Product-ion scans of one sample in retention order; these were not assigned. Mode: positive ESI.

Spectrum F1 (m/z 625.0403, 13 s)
Weak: 540.006, 477.990, 558.016, 393.970. Strong: 622.029, 623.031.

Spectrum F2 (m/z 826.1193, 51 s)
Weak: 623.034, 205.097, 189.075. Strong: 622.028, 188.071.

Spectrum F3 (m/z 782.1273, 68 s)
Weak: 161.107, 145.082, 623.029. Strong: 144.081, 622.032.

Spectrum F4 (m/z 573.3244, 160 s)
Weak: 343.159, 213.125, 133.059, 102.057, 247.130, 183.111, 181.096, 136.078, 169.131, 143.119, 311.183, 328.190, 187.108, 157.131, 230.117, 314.171, 86.098, 310.180, 213.048, 260.159, 352.096, 147.109. Strong: 185.164, 213.158, 248.088, 231.060, 229.117, 201.124.

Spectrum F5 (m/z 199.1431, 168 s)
Weak: 138.064, 122.036, 171.088, 159.066, 124.043, 72.938, 192.998, 197.106, 91.051, 132.053, 153.149, 191.074, 158.962. Strong: 137.059.

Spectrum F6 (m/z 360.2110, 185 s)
Weak: 163.073, 213.127, 203.123, 142.084, 130.064, 121.082, 129.103, 202.118, 158.098, 159.089, 184.095, 249.111, 130.085, 185.073, 245.128, 165.058, 132.076, 240.150, 273.071, 257.130, 187.139, 181.103, 281.097. Strong: 201.122, 120.079, 86.097, 141.103, 156.102.

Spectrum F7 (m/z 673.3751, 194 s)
Weak: 216.106, 286.176, 201.122, 315.170, 673.382, 427.253, 171.148, 385.246, 261.145, 136.073, 215.140, 118.086, 346.170, 185.098, 342.137, 187.109, 243.135, 86.099, 328.186, 189.087, 213.124, 327.203, 246.081. Strong: 314.172, 215.102, 413.239, 213.159, 185.165.

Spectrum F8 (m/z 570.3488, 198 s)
Weak: 120.083, 160.048, 207.107, 215.144, 272.126, 116.073, 237.138, 243.136, 507.184, 221.123, 175.079, 297.098, 161.093, 367.095, 177.050, 283.143, 186.106, 130.064, 284.114, 425.235, 199.143. Strong: 245.111, 185.164, 213.090, 213.158, 201.122, 136.071, 231.092.

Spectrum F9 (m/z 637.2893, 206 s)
Weak: 338.127, 313.116, 313.155, 312.144, 479.204, 164.070, 480.209, 307.164, 340.143, 620.277, 454.220, 593.294, 287.137, 637.297, 385.139, 197.126, 142.085, 482.227, 310.132. Strong: 452.216, 311.140, 478.195, 339.133, 619.278, 337.118, 621.297, 453.218, 166.086.

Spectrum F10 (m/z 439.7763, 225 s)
Weak: 348.184, 250.172, 366.193, 316.064, 366.095, 124.080, 421.149, 380.101, 224.156, 225.157, 252.154, 166.061, 207.068, 329.179, 238.116, 302.154, 138.068. Strong: 223.154, 378.095, 347.183, 365.190, 110.071, 379.098, 251.149, 178.134, 228.133, 420.145, 349.076.

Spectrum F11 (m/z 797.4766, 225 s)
Weak: 797.475, 246.148, 455.215, 185.163, 552.340, 585.322, 199.106, 326.242, 474.247, 423.299, 133.060, 453.271, 586.327, 342.202, 228.101, 341.186, 211.142, 247.146, 229.115, 425.269, 665.422, 636.788. Strong: 472.240, 227.102, 340.188, 213.159, 473.243.

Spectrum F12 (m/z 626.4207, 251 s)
Weak: 626.424, 541.007, 227.174, 542.010, 513.333, 298.216, 478.997, 608.409. Strong: 623.033, 624.033.

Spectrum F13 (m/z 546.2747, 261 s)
Weak: 227.178, 338.255, 430.305, 125.098, 120.080, 159.114, 229.153, 209.130, 185.133, 133.100, 197.132, 228.180, 295.243, 213.164, 414.297, 228.143, 527.292, 243.132, 173.096, 119.083, 546.280. Strong: 412.283, 337.253, 227.140, 158.083, 319.246, 413.289, 211.146.

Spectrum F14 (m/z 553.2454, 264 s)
Weak: 551.359, 450.169, 302.142, 445.210, 452.229, 218.161, 159.092, 169.098, 179.066, 367.114, 211.125, 184.074, 119.086, 287.200, 256.013, 384.757, 463.212, 240.142, 495.251, 182.164, 421.198, 480.215, 241.170, 213.143, 223.143, 360.663. Strong: 553.245, 511.240.

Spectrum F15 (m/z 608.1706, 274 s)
Weak: 549.158, 180.102, 550.164, 119.087, 492.125, 303.165, 591.277, 551.158, 593.142, 406.258, 139.041, 528.800, 182.078, 129.103, 484.255, 534.139, 593.176, 591.169, 606.195, 506.131, 413.251, 339.129, 493.130, 407.257, 510.707, 166.082, 487.935. Strong: 608.170.

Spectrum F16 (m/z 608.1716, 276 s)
Weak: 311.135, 312.143, 606.180, 313.157, 338.133, 436.227, 462.202, 311.092, 140.067, 173.095, 84.082, 552.240, 120.081, 464.218, 295.130, 301.158, 163.148, 166.084, 303.176, 314.154, 463.206, 264.025, 437.233, 233.081. Strong: 608.168, 180.102, 549.158, 339.125.

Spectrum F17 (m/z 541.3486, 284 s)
Strong: 523.328, 457.303, 439.289, 373.280, 505.326, 469.304, 487.323, 470.312, 539.287, 344.254, 161.097, 148.059, 213.161, 230.149, 150.092, 217.123, 473.660, 278.216, 137.059, 191.068, 524.251, 253.200, 481.769, 440.317, 451.289, 283.949, 148.879, 208.053.

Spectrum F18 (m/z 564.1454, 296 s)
Weak: 506.135, 131.085, 446.127, 503.135, 230.151, 265.147, 266.161, 381.329, 562.147, 461.284, 231.175, 393.314, 124.075, 201.156, 194.092, 562.342, 524.295, 334.207, 548.329, 510.815, 541.285, 171.097, 510.259, 128.073, 194.145, 504.135. Strong: 564.147, 505.131.

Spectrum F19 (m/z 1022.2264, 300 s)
Weak: 136.077, 337.248, 392.281, 240.135, 970.752, 431.276, 110.069, 213.158, 204.084, 411.765, 228.131, 330.154, 241.085, 427.213, 226.120, 297.150, 211.144, 363.180, 758.368, 126.052, 104.052, 831.435, 386.198. Strong: 373.275, 355.265, 391.284, 129.101, 356.267.

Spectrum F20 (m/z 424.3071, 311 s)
Weak: 389.268, 356.270, 273.185, 373.277, 147.117, 337.256, 201.166, 231.173, 227.145, 145.101, 199.144, 159.117, 207.135, 261.182, 189.165, 157.101, 353.245, 209.145, 161.127, 245.149, 133.101, 227.179, 173.131, 193.162, 371.258, 211.149, 255.210. Strong: 355.260.

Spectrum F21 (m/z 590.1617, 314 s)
Weak: 532.149, 588.166, 180.101, 472.132, 533.154, 529.154. Strong: 590.160, 531.148.

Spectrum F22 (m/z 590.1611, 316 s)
Weak: 532.149, 303.171, 588.162, 343.165, 124.075, 472.135, 529.155, 344.171, 468.250, 533.152, 409.167. Strong: 590.160, 531.149, 180.101.

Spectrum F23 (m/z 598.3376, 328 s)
Weak: 163.056, 191.052, 146.058, 355.260, 209.064. Strong: 162.055, 208.060, 190.049.

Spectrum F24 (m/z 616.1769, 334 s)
Weak: 558.168, 614.183, 555.164, 498.152, 543.149, 559.171. Strong: 616.176, 557.161.

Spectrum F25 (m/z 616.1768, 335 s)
Weak: 558.167, 614.180, 555.167, 559.167, 498.152. Strong: 616.177, 557.163.

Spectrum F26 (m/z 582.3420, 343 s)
Weak: 580.328, 193.069, 147.063, 561.304, 525.288, 543.302, 580.383, 437.200, 162.056, 544.292, 565.310, 181.133, 524.248, 547.280, 176.122, 194.091, 503.138, 562.269, 579.270, 191.188, 127.109, 216.179, 526.291, 438.187. Strong: 146.060, 174.052, 192.065, 579.320.

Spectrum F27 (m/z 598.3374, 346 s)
Weak: 163.056, 245.151, 200.155, 209.063, 356.263, 140.069, 254.205, 213.161, 141.091, 203.179, 579.243, 184.071, 191.059, 337.256, 525.288, 250.108, 299.263. Strong: 208.060, 162.055, 355.264, 190.049.

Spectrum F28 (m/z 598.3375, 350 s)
Weak: 140.068, 213.161, 356.266, 163.056, 209.062, 191.050, 245.150, 595.316, 577.292, 596.323, 299.260, 483.342, 136.073, 287.206, 227.145, 254.201, 337.255, 486.283, 145.101. Strong: 162.054, 208.058, 355.262, 190.049.

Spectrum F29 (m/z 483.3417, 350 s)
Weak: 189.167, 149.094, 189.125, 481.300, 241.185, 269.189, 199.143, 203.143, 163.152, 121.100, 145.102, 133.097, 135.118, 205.193, 367.302, 228.225, 282.093, 119.089, 350.225, 340.375, 175.068, 295.208, 125.094, 231.142, 210.158, 307.089, 467.276. Strong: 483.345.

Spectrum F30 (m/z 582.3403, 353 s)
Weak: 283.020, 162.055, 184.072, 147.060, 175.055, 355.264, 299.268, 425.245, 446.091, 216.028. Strong: 146.059, 174.054, 192.063.

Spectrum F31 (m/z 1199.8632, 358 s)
Weak: 807.572, 808.577, 434.295, 413.265. Strong: 415.281, 433.292, 416.284.

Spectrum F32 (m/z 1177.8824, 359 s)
Weak: 375.288, 785.590, 339.269. Strong: 357.278, 358.282.

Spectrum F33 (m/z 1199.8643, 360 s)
Weak: 413.266, 414.265, 434.295, 183.113, 120.083, 808.578, 110.073, 931.829, 807.608, 1136.558, 944.197, 805.415, 963.458, 360.181, 104.066. Strong: 415.281, 433.289, 416.287.

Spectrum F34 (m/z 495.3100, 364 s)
Weak: 185.077, 124.998. Strong: 495.308, 184.073.

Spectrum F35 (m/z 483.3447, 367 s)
Weak: 481.326, 98.982, 225.218, 185.076, 186.076. Strong: 483.343, 184.073, 299.258.

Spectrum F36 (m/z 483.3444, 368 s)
Weak: 300.258, 185.073, 155.012, 311.257, 338.276, 337.273, 339.283, 481.334, 197.119, 173.021, 104.108, 137.131, 135.116, 157.123, 418.299, 225.220, 86.100, 97.100, 104.134, 110.108, 466.363, 125.003, 299.074, 156.022, 81.070. Strong: 483.343, 184.074, 299.257.

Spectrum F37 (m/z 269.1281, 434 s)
Weak: 239.119, 210.110, 216.115, 196.097, 215.089, 208.096, 221.106, 213.087, 186.069, 174.069, 230.110, 195.096, 200.080, 228.120, 180.072, 173.063, 115.964, 190.962, 214.094, 183.091, 233.102, 220.099, 203.109. Strong: 209.107, 194.082, 218.111, 202.100, 201.091.

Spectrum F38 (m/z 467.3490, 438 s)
Weak: 189.163, 175.148, 219.174, 201.159, 231.175, 284.110, 133.100, 186.084, 149.133, 191.146, 409.344, 135.111, 147.118, 223.145, 294.313, 177.167, 210.148, 208.124, 369.308, 107.087, 313.014, 225.155, 215.172, 163.151, 423.154, 98.983. Strong: 467.349, 155.009.

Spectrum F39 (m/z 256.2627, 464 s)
Weak: 117.959, 133.972, 194.869, 115.963, 210.894, 130.126, 185.878, 77.038, 151.988, 116.968, 174.852, 228.899, 102.107, 113.960, 91.053, 115.071, 139.152, 97.067, 81.069, 216.889, 192.876, 193.867, 202.862, 105.072, 107.090, 247.903, 139.110. Strong: 256.265.

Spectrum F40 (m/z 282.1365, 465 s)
Weak: 243.119, 209.106, 221.110, 200.086, 202.101, 195.093, 193.079, 194.087, 235.108, 213.093, 188.087, 201.093, 216.111, 226.892, 206.086, 253.129, 219.090, 169.076, 191.074. Strong: 222.115, 252.124, 215.107, 207.091, 223.120, 231.121, 229.122, 214.096, 208.099.

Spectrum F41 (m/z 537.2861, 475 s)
Weak: 510.290, 463.245, 422.246, 522.252, 521.254, 508.247, 449.232, 437.271, 435.252, 449.277, 511.298, 439.273, 349.275, 446.651, 262.102, 209.081, 461.219, 251.062, 269.197, 420.229, 438.272, 211.067, 173.091, 200.010, 195.064, 465.313. Strong: 537.283, 509.292.

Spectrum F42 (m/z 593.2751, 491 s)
Weak: 534.257, 591.459, 505.219, 535.264, 321.236, 459.221, 460.223, 461.229, 477.228, 462.232, 447.223, 561.242, 564.247, 293.207, 113.029, 154.059, 196.122, 294.207, 473.311, 565.275, 367.167. Strong: 593.276, 533.255.

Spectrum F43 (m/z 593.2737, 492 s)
Weak: 533.252, 591.452, 535.266, 505.229, 404.794, 298.831, 121.110, 384.736, 447.209, 534.239, 462.160, 472.200, 298.886, 119.086, 189.003, 537.376, 492.239, 248.112, 208.040, 265.150, 375.198, 161.051, 225.016, 368.698, 133.973, 294.129, 339.287. Strong: 593.274.

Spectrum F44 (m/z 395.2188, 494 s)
Weak: 148.961, 185.009, 145.013, 367.204, 176.988, 116.970, 156.977, 199.025, 203.022, 181.051, 149.010, 187.006, 190.999, 134.994, 142.998, 158.992, 349.185, 213.045, 167.034, 198.998, 195.069. Strong: 189.005, 174.989, 173.010, 170.993, 191.020, 131.000, 177.005.

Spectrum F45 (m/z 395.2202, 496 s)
Weak: 145.016, 195.065, 331.178, 179.001, 116.983, 185.048, 133.975, 131.001, 181.055. Strong: 189.006, 174.989, 176.985, 177.004, 170.994, 173.009, 203.021, 191.000, 367.200, 185.010, 191.019, 158.996, 148.961, 190.006, 149.011, 199.025, 167.035, 161.010, 158.010.

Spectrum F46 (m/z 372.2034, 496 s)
Weak: 181.052, 157.015, 163.002, 158.991, 116.981, 140.989, 175.028, 176.996, 213.038, 167.033, 175.994, 156.981, 130.997, 185.014, 269.083, 199.025, 331.218, 145.008, 177.999, 155.006. Strong: 174.989, 189.006, 170.992, 191.002, 209.084, 173.009, 285.009, 203.019.

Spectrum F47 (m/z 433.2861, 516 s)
Weak: 376.215, 389.224, 349.193, 372.191, 417.253, 418.256, 203.117, 333.159, 202.121, 347.172, 151.942, 362.194, 178.054, 187.098, 404.239, 136.073, 160.072, 377.827, 117.961. Strong: 375.206, 216.137, 433.286, 188.105, 377.225, 231.150, 431.267, 151.076, 416.254.

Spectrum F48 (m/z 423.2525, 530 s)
Weak: 157.016, 201.045, 143.002, 217.036, 153.021. Strong: 189.007, 174.990, 191.001, 173.014, 177.002, 203.020, 199.028, 176.986, 185.013, 181.053, 170.993, 341.199, 395.233, 197.060, 116.980, 130.999, 161.014, 149.014, 156.979, 167.035, 158.993, 187.027, 145.017.

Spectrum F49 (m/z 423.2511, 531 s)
Weak: 145.015, 148.961, 187.024, 169.052, 149.009, 173.013, 241.072, 140.980, 169.014, 179.043. Strong: 189.003, 174.990, 170.992, 199.027, 191.017, 176.985, 178.996, 190.999, 116.973, 187.005, 158.998, 177.004, 181.051, 185.009, 167.033, 157.019, 203.020, 213.043.

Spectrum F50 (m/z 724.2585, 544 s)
Weak: 686.229, 667.196. Strong: 683.232, 685.230, 684.234.

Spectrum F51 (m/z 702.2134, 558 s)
Weak: 371.100, 373.086, 303.016, 356.070, 281.054, 357.071, 341.020, 445.124, 360.029, 286.013, 343.002, 300.065, 342.017, 361.019, 430.089, 207.033, 372.099, 224.057, 226.043, 304.019. Strong: 355.070, 299.062, 359.027, 223.065, 285.009, 429.092, 225.043, 167.054.

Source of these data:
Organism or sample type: Mus musculus
Instrument: impact
Study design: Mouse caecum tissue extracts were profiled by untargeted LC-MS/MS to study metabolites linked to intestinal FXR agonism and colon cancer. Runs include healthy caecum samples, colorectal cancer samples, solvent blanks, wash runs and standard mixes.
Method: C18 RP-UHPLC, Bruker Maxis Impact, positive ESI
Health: healthy
Extract: methanol-water (1:1)
Material: caecum tissue
Dataset: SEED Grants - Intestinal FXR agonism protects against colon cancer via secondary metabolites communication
